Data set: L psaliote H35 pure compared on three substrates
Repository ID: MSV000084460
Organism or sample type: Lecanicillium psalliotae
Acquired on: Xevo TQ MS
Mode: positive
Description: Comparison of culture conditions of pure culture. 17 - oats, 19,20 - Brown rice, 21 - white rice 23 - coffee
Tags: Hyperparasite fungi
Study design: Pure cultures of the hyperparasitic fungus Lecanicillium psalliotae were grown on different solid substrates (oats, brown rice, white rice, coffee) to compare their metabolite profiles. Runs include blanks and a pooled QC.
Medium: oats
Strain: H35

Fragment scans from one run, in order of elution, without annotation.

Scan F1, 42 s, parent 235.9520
dominant, 50-100%: [151.006 / 152.994 / 197.038]
major, 15-50%: [110.051 / 110.070 / 111.988 / 122.997 / 151.979 / 154.036 / 156.967 / 166.985 / 175.917 / 179.099 / 193.927 / 193.973 / 194.979 / 194.994 / 195.052 / 195.979 / 196.961 / 196.980 / 197.011 / 197.978 / 197.990 / 198.005 / 198.999 / 207.145 / 218.015]

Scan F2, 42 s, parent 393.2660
dominant, 50-100%: [273.004]
major, 15-50%: [196.977 / 208.996 / 211.978 / 212.980 / 227.003 / 254.996 / 269.014 / 274.012 / 275.005 / 289.018 / 307.026 / 317.009 / 329.035 / 331.035 / 334.008 / 335.021 / 352.022 / 353.032]
minor, 4-15%: [215.991 / 251.000 / 263.035 / 276.997 / 306.071 / 349.053 / 353.046 / 377.313 / 377.328]

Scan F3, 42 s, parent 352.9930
dominant, 50-100%: [180.085 / 194.975 / 289.013 / 307.024]
major, 15-50%: [168.984 / 182.985 / 212.985 / 222.095 / 262.031 / 263.030 / 269.016 / 277.003 / 279.032 / 281.013 / 290.017 / 293.043 / 298.044 / 305.004 / 305.024 / 308.028 / 309.046 / 310.963 / 313.029 / 317.010 / 318.018 / 335.020]
minor, 4-15%: [196.974 / 325.030]

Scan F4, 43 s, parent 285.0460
dominant, 50-100%: [268.976]
major, 15-50%: [114.951 / 139.979 / 146.975 / 168.056 / 169.055 / 176.007 / 181.043 / 194.972 / 197.013 / 197.038 / 203.999 / 211.008 / 218.989 / 223.011 / 225.026 / 227.992 / 238.997 / 240.067 / 241.011 / 243.018 / 243.040 / 245.095 / 248.971 / 252.936 / 268.081 / 268.998 / 269.021]

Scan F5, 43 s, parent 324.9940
dominant, 50-100%: [285.101]
major, 15-50%: [286.105]
minor, 4-15%: [123.044 / 162.973 / 188.982 / 197.010 / 202.872 / 211.973 / 237.999 / 243.016 / 279.002 / 279.013 / 279.036 / 280.039 / 284.023 / 284.102 / 286.007]
trace, 0-4%: [170.014 / 171.981 / 211.999 / 228.994 / 239.972 / 246.860 / 252.999 / 254.219 / 285.023 / 297.031 / 303.113]

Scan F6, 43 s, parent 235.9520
dominant, 50-100%: [150.986 / 151.007 / 152.999 / 154.000 / 155.978 / 156.957 / 158.973 / 193.928 / 194.974 / 196.997 / 197.041 / 198.008 / 221.042]
major, 15-50%: [98.972 / 110.951 / 114.947 / 126.947 / 128.962 / 151.980 / 152.904 / 155.943 / 173.007 / 175.920 / 176.961 / 195.993 / 197.987 / 204.019 / 217.005]

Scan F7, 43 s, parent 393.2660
dominant, 50-100%: [273.004]
major, 15-50%: [194.974 / 208.995 / 210.996 / 212.982 / 214.907 / 226.998 / 230.998 / 254.996 / 256.004 / 269.010 / 270.016 / 274.014 / 275.009 / 306.004 / 329.034 / 350.046]
minor, 4-15%: [166.976 / 174.963 / 213.017 / 229.002 / 247.959 / 258.998 / 281.174 / 348.038 / 348.073 / 351.017 / 355.034]

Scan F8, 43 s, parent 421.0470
dominant, 50-100%: [229.892 / 272.911 / 335.023 / 357.028 / 377.033 / 379.018]
major, 15-50%: [136.059 / 143.018 / 226.996 / 234.979 / 245.880 / 263.855 / 264.979 / 271.999 / 302.921 / 313.057 / 318.980 / 331.011 / 335.037 / 336.031 / 337.202 / 340.205 / 341.233 / 356.888 / 374.047 / 375.026 / 380.027 / 405.036]

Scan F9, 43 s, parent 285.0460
dominant, 50-100%: [168.050 / 268.982]
major, 15-50%: [128.969 / 151.008 / 152.055 / 155.975 / 158.990 / 192.974 / 194.975 / 197.011 / 197.030 / 198.993 / 200.025 / 200.982 / 202.978 / 202.993 / 222.067 / 224.023 / 239.001 / 240.026 / 243.017 / 266.992 / 268.000 / 268.084 / 269.013 / 269.974 / 269.991 / 270.967]

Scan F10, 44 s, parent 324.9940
dominant, 50-100%: [285.100]
major, 15-50%: [279.008 / 286.107]
minor, 4-15%: [160.973 / 194.974 / 206.989 / 211.980 / 212.036 / 212.923 / 238.996 / 243.012 / 261.021 / 265.031 / 280.075 / 284.020 / 284.098]
trace, 0-4%: [121.979 / 146.972 / 152.061 / 212.980 / 267.908 / 267.939 / 268.931 / 307.112]

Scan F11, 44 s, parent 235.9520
dominant, 50-100%: [152.962 / 179.111 / 193.931 / 198.005]
major, 15-50%: [112.952 / 113.950 / 114.946 / 128.961 / 146.978 / 149.971 / 149.992 / 151.004 / 151.973 / 153.994 / 154.038 / 155.976 / 158.969 / 158.978 / 176.049 / 179.977 / 193.980 / 194.967 / 195.982 / 196.001 / 196.978 / 196.993 / 197.041 / 198.013]

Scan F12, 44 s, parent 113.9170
dominant, 50-100%: [86.006 / 87.995 / 98.000 / 106.912]

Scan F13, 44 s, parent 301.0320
dominant, 50-100%: [212.985 / 258.990]
major, 15-50%: [166.981 / 168.992 / 194.972 / 215.000 / 268.973 / 285.094 / 285.105]
minor, 4-15%: [102.090 / 142.013 / 158.972 / 160.979 / 172.856 / 180.868 / 184.996 / 196.989 / 198.970 / 213.987 / 236.987 / 240.972 / 259.982 / 259.999 / 280.010 / 282.032 / 282.054 / 283.044 / 285.035]

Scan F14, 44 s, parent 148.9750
dominant, 50-100%: [135.029]
major, 15-50%: [121.028]
minor, 4-15%: [110.034]
trace, 0-4%: [93.031 / 130.010]

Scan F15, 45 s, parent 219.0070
dominant, 50-100%: [141.011 / 201.046]
major, 15-50%: [98.974 / 128.965 / 129.007 / 140.962 / 165.064 / 181.988 / 184.979 / 202.051]
minor, 4-15%: [100.970 / 112.024 / 113.058 / 119.054 / 125.008 / 128.985 / 131.972 / 138.993 / 166.959 / 177.069 / 177.088 / 179.101 / 183.942 / 199.046 / 200.002 / 202.028 / 203.030 / 207.033]

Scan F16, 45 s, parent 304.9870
dominant, 50-100%: [114.949 / 123.042 / 172.862 / 173.871 / 174.965 / 175.040 / 180.992 / 182.982 / 264.967 / 267.999 / 286.106 / 290.063]
major, 15-50%: [131.024 / 141.964 / 144.963 / 198.971 / 204.012 / 225.935 / 231.976 / 251.052 / 254.874 / 259.026 / 261.042 / 264.983 / 266.043 / 266.057 / 267.061 / 287.059]

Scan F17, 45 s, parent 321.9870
dominant, 50-100%: [195.969 / 239.960 / 279.005 / 285.099]
major, 15-50%: [170.963 / 235.011 / 238.002 / 280.008 / 280.034 / 281.016 / 282.034 / 283.987 / 284.026]
minor, 4-15%: [141.995 / 157.969 / 157.987 / 166.980 / 170.979 / 188.980 / 199.020 / 208.984 / 235.031 / 243.006 / 263.990 / 284.097 / 284.111 / 285.004 / 307.033]

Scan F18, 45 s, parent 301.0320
dominant, 50-100%: [212.986 / 258.990 / 285.101]
major, 15-50%: [166.980 / 168.990 / 172.859 / 174.971 / 212.974 / 214.994 / 217.856 / 231.003 / 240.982 / 259.998 / 283.056 / 286.095]
minor, 4-15%: [123.116 / 129.882 / 140.986 / 173.872 / 184.998 / 187.969 / 194.978 / 216.980 / 221.955 / 262.018 / 263.022 / 265.028 / 266.036]

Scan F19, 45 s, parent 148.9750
dominant, 50-100%: [135.031]
major, 15-50%: [121.029]
minor, 4-15%: [65.039 / 93.033 / 110.030 / 110.038 / 134.031]
trace, 0-4%: [82.040 / 122.029]

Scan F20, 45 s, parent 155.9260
dominant, 50-100%: [113.963]
major, 15-50%: [72.938 / 115.000 / 138.015]
minor, 4-15%: [87.993 / 106.991 / 114.013 / 114.966 / 117.005 / 117.104 / 119.035]
trace, 0-4%: [97.963 / 99.000 / 115.011 / 119.047 / 137.960 / 138.057 / 140.039 / 141.066 / 141.958]

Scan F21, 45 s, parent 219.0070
dominant, 50-100%: [201.044]
major, 15-50%: [145.001 / 145.015 / 159.027 / 177.953 / 181.995 / 186.012 / 202.026]
minor, 4-15%: [59.068 / 77.040 / 81.069 / 109.982 / 112.018 / 123.065 / 129.051 / 131.025 / 141.012 / 141.889 / 159.010 / 162.077 / 166.010 / 177.993 / 179.972 / 181.051 / 185.987 / 199.998 / 200.016 / 202.053]

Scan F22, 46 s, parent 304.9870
dominant, 50-100%: [97.063 / 124.963 / 147.115 / 178.964 / 182.990 / 184.955 / 186.970 / 202.876 / 223.864 / 223.913 / 225.942 / 226.972 / 246.854 / 259.030 / 263.016 / 266.028 / 290.067]
major, 15-50%: [170.974 / 172.865 / 192.978 / 197.979 / 214.000 / 220.038 / 222.047 / 247.965 / 254.874 / 261.042 / 297.019]

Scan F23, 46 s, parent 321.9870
dominant, 50-100%: [195.968 / 279.006]
major, 15-50%: [168.048 / 187.006 / 197.970 / 199.015 / 221.948 / 239.958 / 263.998 / 280.013 / 284.102 / 285.105]
minor, 4-15%: [144.956 / 193.957 / 196.874 / 234.016 / 234.974 / 239.032 / 242.021 / 243.000 / 265.001 / 275.052 / 276.083 / 280.001 / 281.001 / 281.046 / 284.018 / 303.109]

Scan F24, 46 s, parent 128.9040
dominant, 50-100%: [112.040]
major, 15-50%: [110.037 / 113.968]
minor, 4-15%: [113.960 / 127.054]
trace, 0-4%: [113.998 / 115.001]

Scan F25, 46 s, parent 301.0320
dominant, 50-100%: [212.983 / 258.991 / 285.102]
major, 15-50%: [141.058 / 166.980 / 168.995 / 170.009 / 171.872 / 172.864 / 173.867 / 190.971 / 194.973 / 196.983 / 213.014 / 213.983 / 214.996 / 215.999 / 230.971 / 230.996 / 257.061 / 259.993 / 260.012 / 261.001 / 262.983 / 267.001 / 286.100]
minor, 4-15%: [261.985 / 263.003]

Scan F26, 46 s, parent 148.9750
dominant, 50-100%: [135.030]
major, 15-50%: [110.033 / 121.027]
minor, 4-15%: [65.041 / 87.021 / 93.032 / 110.051 / 136.033]
trace, 0-4%: [111.967]

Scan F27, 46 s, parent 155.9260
dominant, 50-100%: [113.963]
major, 15-50%: [72.937 / 79.033 / 119.036 / 131.972]
minor, 4-15%: [97.970 / 115.007 / 117.010 / 137.022 / 140.037 / 142.018 / 142.074]
trace, 0-4%: [101.097 / 138.010 / 138.059 / 141.057 / 143.026]

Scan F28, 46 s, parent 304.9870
dominant, 50-100%: [172.861 / 217.858 / 254.868 / 289.038]
major, 15-50%: [95.054 / 100.930 / 136.068 / 173.881 / 184.990 / 193.009 / 198.969 / 206.045 / 218.857 / 221.889 / 223.062 / 223.955 / 225.980 / 243.059 / 245.050 / 248.060 / 262.991 / 263.018 / 263.082 / 265.945 / 266.952 / 275.126 / 280.060 / 287.002]

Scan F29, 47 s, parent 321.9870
dominant, 50-100%: [195.969 / 239.960]
major, 15-50%: [122.025 / 137.946 / 177.964 / 199.014 / 221.948 / 230.995 / 243.008 / 263.959 / 279.001 / 279.013 / 283.100 / 284.015 / 284.097 / 285.107 / 305.068]
minor, 4-15%: [131.954 / 155.002 / 189.978 / 200.980 / 201.862 / 235.018 / 260.100 / 268.969 / 280.036 / 281.982 / 282.018]

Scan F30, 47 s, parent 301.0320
dominant, 50-100%: [258.988 / 285.099]
major, 15-50%: [138.981 / 141.998 / 168.997 / 172.863 / 173.870 / 196.988 / 198.969 / 212.983 / 214.869 / 215.002 / 217.862 / 263.003 / 268.008 / 282.072]
minor, 4-15%: [166.971 / 166.985 / 170.937 / 174.877 / 191.971 / 213.030 / 215.859 / 218.861 / 243.106 / 261.007 / 263.971 / 268.991]

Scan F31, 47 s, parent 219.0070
dominant, 50-100%: [141.010 / 201.044]
major, 15-50%: [128.113 / 137.056 / 143.089 / 159.020]
minor, 4-15%: [135.982 / 137.013 / 139.980 / 140.963 / 143.925 / 149.077 / 155.036 / 158.903 / 158.963 / 159.944 / 162.080 / 164.963 / 179.083 / 185.984 / 186.973 / 190.116 / 192.066 / 201.130 / 202.033 / 202.050 / 202.160 / 203.013]

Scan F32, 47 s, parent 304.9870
dominant, 50-100%: [111.956 / 128.872 / 180.969 / 206.943 / 217.856 / 222.027 / 261.007 / 264.035 / 286.104]
major, 15-50%: [85.028 / 111.044 / 116.956 / 129.882 / 157.044 / 173.867 / 174.037 / 180.875 / 186.986 / 192.010 / 205.011 / 210.976 / 220.948 / 235.056 / 252.869 / 261.037 / 261.089 / 266.023 / 290.060]

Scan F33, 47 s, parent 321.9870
dominant, 50-100%: [195.969 / 239.958 / 279.008]
major, 15-50%: [141.995 / 159.073 / 166.966 / 177.962 / 185.988 / 188.978 / 193.953 / 198.005 / 200.990 / 231.069 / 235.027 / 238.827 / 240.965 / 241.966 / 243.003 / 243.018 / 281.043 / 285.083 / 285.101 / 306.996]
minor, 4-15%: [199.011 / 235.985 / 241.021 / 243.983 / 257.979]

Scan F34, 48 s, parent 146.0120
dominant, 50-100%: [91.056 / 130.012 / 130.979]
major, 15-50%: [71.929 / 78.029 / 88.984 / 93.037 / 96.964 / 101.993 / 104.954 / 115.004 / 121.032 / 121.097 / 122.038 / 131.024]

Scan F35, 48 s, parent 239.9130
dominant, 50-100%: [156.017 / 156.957 / 177.960 / 180.965 / 183.941 / 184.971 / 197.992 / 199.994 / 200.981]
major, 15-50%: [135.015 / 156.038 / 156.981 / 157.099 / 157.972 / 159.002 / 162.036 / 165.964 / 169.977 / 176.066 / 179.969 / 181.009 / 183.963 / 198.996 / 201.955 / 202.973 / 206.969 / 222.970 / 223.036]

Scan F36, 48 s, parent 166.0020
dominant, 50-100%: [96.962 / 128.948 / 148.039]
major, 15-50%: [96.953 / 149.019 / 149.045 / 149.973 / 152.032]
minor, 4-15%: [84.924 / 84.932 / 87.942 / 94.966 / 95.022 / 102.054 / 114.971 / 120.038 / 122.974 / 125.053 / 125.954 / 129.010 / 133.014 / 137.073 / 138.054 / 140.061 / 149.034 / 150.056 / 150.123]

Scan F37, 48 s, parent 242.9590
dominant, 50-100%: [156.970 / 180.078 / 192.982 / 197.989 / 223.049 / 226.074]
major, 15-50%: [112.943 / 116.028 / 121.052 / 126.946 / 130.052 / 139.984 / 140.952 / 144.960 / 152.071 / 157.996 / 159.023 / 165.955 / 176.019 / 181.983 / 184.963 / 201.068 / 201.951 / 202.993 / 210.988 / 211.031 / 224.077 / 227.016]

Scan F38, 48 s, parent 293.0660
dominant, 50-100%: [136.063 / 168.968 / 184.961 / 247.063 / 252.976 / 252.992 / 254.014 / 264.063 / 275.053]
major, 15-50%: [116.040 / 141.996 / 146.974 / 184.010 / 191.976 / 201.047 / 208.977 / 209.037 / 211.018 / 211.953 / 213.056 / 219.071 / 221.005 / 230.999 / 250.983 / 253.971 / 254.040 / 254.989 / 272.099]

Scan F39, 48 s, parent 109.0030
dominant, 50-100%: [55.025]

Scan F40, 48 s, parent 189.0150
dominant, 50-100%: [109.949 / 133.964 / 146.985 / 150.975 / 184.971]
major, 15-50%: [81.949 / 110.947 / 110.959 / 115.968 / 116.061 / 117.075 / 121.032 / 122.024 / 132.079 / 138.910 / 145.047 / 146.066 / 147.065 / 149.018 / 151.019 / 156.028 / 161.063 / 162.129 / 163.060 / 172.971 / 173.035 / 174.038 / 177.044]

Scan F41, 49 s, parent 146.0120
dominant, 50-100%: [121.026 / 121.033 / 128.984]
major, 15-50%: [70.046 / 93.033 / 102.012 / 118.065 / 119.068 / 122.960 / 128.046 / 130.979 / 143.081]
minor, 4-15%: [65.040 / 79.002 / 100.991 / 101.035 / 118.004 / 118.074 / 121.065 / 129.985 / 130.011 / 130.034]

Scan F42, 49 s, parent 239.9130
dominant, 50-100%: [126.948 / 156.960 / 177.960 / 197.991 / 198.980]
major, 15-50%: [95.053 / 101.971 / 102.931 / 128.982 / 149.955 / 156.014 / 156.108 / 158.079 / 160.953 / 161.001 / 174.032 / 177.949 / 180.973 / 181.005 / 183.934 / 195.994 / 198.966 / 199.002 / 199.068 / 199.987 / 199.998 / 223.023 / 225.008]

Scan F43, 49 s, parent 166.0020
dominant, 50-100%: [96.960 / 128.953 / 148.042 / 150.051]
major, 15-50%: [83.926 / 94.064 / 96.971 / 107.049 / 124.963 / 136.051 / 149.067 / 151.023 / 151.039]
minor, 4-15%: [65.038 / 67.054 / 85.933 / 92.024 / 94.966 / 99.969 / 106.983 / 109.054 / 109.959 / 112.959 / 121.976 / 125.971 / 128.964 / 133.007 / 137.044]

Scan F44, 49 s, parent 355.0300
dominant, 50-100%: [180.086 / 313.034 / 341.018]
major, 15-50%: [73.052 / 113.966 / 137.970 / 139.992 / 141.968 / 169.037 / 172.979 / 209.982 / 215.002 / 228.886 / 246.107 / 255.902 / 260.013 / 266.999 / 267.105 / 268.996 / 269.031 / 270.990 / 279.969 / 295.033 / 295.891 / 298.010 / 313.065 / 318.990 / 338.002]

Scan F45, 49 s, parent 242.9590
dominant, 50-100%: [141.995 / 160.952 / 160.960 / 197.983 / 202.987 / 203.007 / 203.988 / 204.924 / 210.002]
major, 15-50%: [85.025 / 88.969 / 100.930 / 100.967 / 127.036 / 128.074 / 130.941 / 141.954 / 144.084 / 144.102 / 146.082 / 154.967 / 156.996 / 157.021 / 201.028 / 203.059 / 203.999 / 226.032 / 227.027]

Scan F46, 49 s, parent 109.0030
dominant, 50-100%: [82.040 / 94.030]

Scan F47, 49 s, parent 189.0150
dominant, 50-100%: [144.045 / 149.025 / 150.974 / 174.037]
major, 15-50%: [91.054 / 97.042 / 105.075 / 105.961 / 113.938 / 113.946 / 126.975 / 131.956 / 136.048 / 136.956 / 144.022 / 146.059 / 147.042 / 148.040 / 148.950 / 150.040 / 160.082 / 161.068 / 163.099 / 166.987 / 172.929 / 173.042 / 173.062]
minor, 4-15%: [149.988]

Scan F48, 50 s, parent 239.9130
dominant, 50-100%: [156.959 / 182.000 / 197.990]
major, 15-50%: [115.960 / 115.981 / 128.965 / 136.930 / 138.950 / 139.979 / 153.910 / 154.980 / 155.952 / 155.968 / 156.011 / 166.029 / 174.986 / 177.958 / 177.972 / 183.982 / 194.966 / 196.005 / 196.049 / 199.999 / 200.009 / 211.079 / 221.017 / 224.026 / 231.926]

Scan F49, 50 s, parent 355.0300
dominant, 50-100%: [180.090 / 222.088 / 341.015]
major, 15-50%: [70.035 / 94.971 / 103.896 / 136.064 / 137.068 / 158.915 / 186.986 / 196.982 / 209.912 / 210.973 / 231.077 / 243.841 / 250.009 / 256.853 / 266.998 / 277.938 / 290.033 / 290.168 / 292.010 / 298.891 / 301.860 / 302.940 / 312.884 / 313.048 / 313.989]

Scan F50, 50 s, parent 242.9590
dominant, 50-100%: [139.017 / 159.947 / 201.953 / 209.991 / 212.989]
major, 15-50%: [126.940 / 128.987 / 138.965 / 150.913 / 163.982 / 165.073 / 175.149 / 181.071 / 182.992 / 188.945 / 192.972 / 195.999 / 196.979 / 200.097 / 201.020 / 201.997 / 204.980 / 205.008 / 205.940 / 211.063 / 218.077 / 228.002 / 238.270]

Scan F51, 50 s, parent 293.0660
dominant, 50-100%: [136.064]
major, 15-50%: [166.950 / 168.968 / 234.964 / 250.992 / 251.975 / 252.037 / 252.988 / 256.137 / 275.059 / 293.064]
minor, 4-15%: [120.039 / 184.062 / 193.949 / 195.979 / 201.042 / 205.971 / 210.008 / 212.959 / 233.987 / 236.957 / 251.999 / 253.005 / 253.993 / 255.074 / 274.071 / 277.908 / 282.811]
